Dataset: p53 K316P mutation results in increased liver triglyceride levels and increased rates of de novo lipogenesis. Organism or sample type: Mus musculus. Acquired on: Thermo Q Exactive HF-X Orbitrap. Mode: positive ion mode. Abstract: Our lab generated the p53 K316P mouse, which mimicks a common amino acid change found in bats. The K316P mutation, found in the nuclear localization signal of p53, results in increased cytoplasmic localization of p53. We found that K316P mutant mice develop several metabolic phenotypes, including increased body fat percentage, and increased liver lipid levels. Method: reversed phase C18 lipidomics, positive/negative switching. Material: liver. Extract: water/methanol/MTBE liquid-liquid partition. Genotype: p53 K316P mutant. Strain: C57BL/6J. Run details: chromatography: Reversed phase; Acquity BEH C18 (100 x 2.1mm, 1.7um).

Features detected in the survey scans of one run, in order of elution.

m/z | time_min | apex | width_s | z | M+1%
890.7805 | 13.31 | 2.7e7 | 8 | 1 | 63
519.4408 | 13.31 | 2.3e7 | 8 | 1 | 47
591.4982 | 13.31 | 1.1e7 | 7 | 1 | 35
617.5138 | 13.31 | 1.1e7 | 9 | 1 | 45
916.7948 | 13.31 | 9.6e6 | 14 | 1 | 77
872.7712 | 13.31 | 4.8e6 | 37 | - | -
864.7645 | 13.31 | 4.5e6 | 12 | 1 | 59
873.7624 | 13.31 | 4.2e6 | 9 | - | -
978.7611 | 13.31 | 4.2e6 | 7 | - | -
666.6768 | 13.31 | 3.7e6 | 5 | - | -
697.5184 | 13.31 | 2.9e6 | 7 | - | -
567.4414 | 13.31 | 2.4e6 | 11 | - | -
899.7877 | 13.31 | 2.2e6 | 11 | - | -
559.4724 | 13.31 | 2.2e6 | 9 | - | -
245.2262 | 13.31 | 1.4e6 | 5 | - | -
988.8338 | 13.33 | 1.7e7 | 9 | 1 | 66
1002.8469 | 13.33 | 1.4e7 | 16 | 1 | 76
960.8013 | 13.33 | 8.7e6 | 7 | 1 | 56
671.5024 | 13.33 | 8.6e6 | 8 | 1 | 53
799.6799 | 13.33 | 7.8e6 | 8 | 1 | 50
955.7589 | 13.33 | 4.5e6 | 7 | 1 | 95
710.7013 | 13.33 | 3.5e6 | 5 | 1 | 61
883.7187 | 13.33 | 3.0e6 | 7 | - | -
975.8208 | 13.33 | 2.4e6 | 5 | - | -
440.3814 | 13.33 | 2.3e6 | 9 | - | -
939.6845 | 13.36 | 2.6e7 | 15 | 1 | 68
973.7260 | 13.36 | 1.4e7 | 7 | - | -
1202.3353 | 13.36 | 1.1e7 | 5 | 1 | 115
1518.0288 | 13.36 | 8.9e6 | 7 | - | -
989.6998 | 13.36 | 8.3e6 | 9 | 1 | 69
821.6628 | 13.36 | 6.8e6 | 5 | 1 | 57
517.4249 | 13.36 | 6.6e6 | 7 | - | -
876.8003 | 13.36 | 3.6e6 | 96 | - | -
854.7227 | 13.38 | 1.6e7 | 16 | 1 | 46
619.4721 | 13.38 | 1.1e7 | 5 | 1 | 48
521.4568 | 13.38 | 1.1e7 | 8 | 1 | 39
863.6520 | 13.38 | 9.5e6 | 7 | 1 | 43
926.8180 | 13.38 | 8.8e6 | 7 | 1 | 36
912.8058 | 13.38 | 7.9e6 | 5 | - | -
660.6648 | 13.38 | 7.6e6 | 5 | - | -
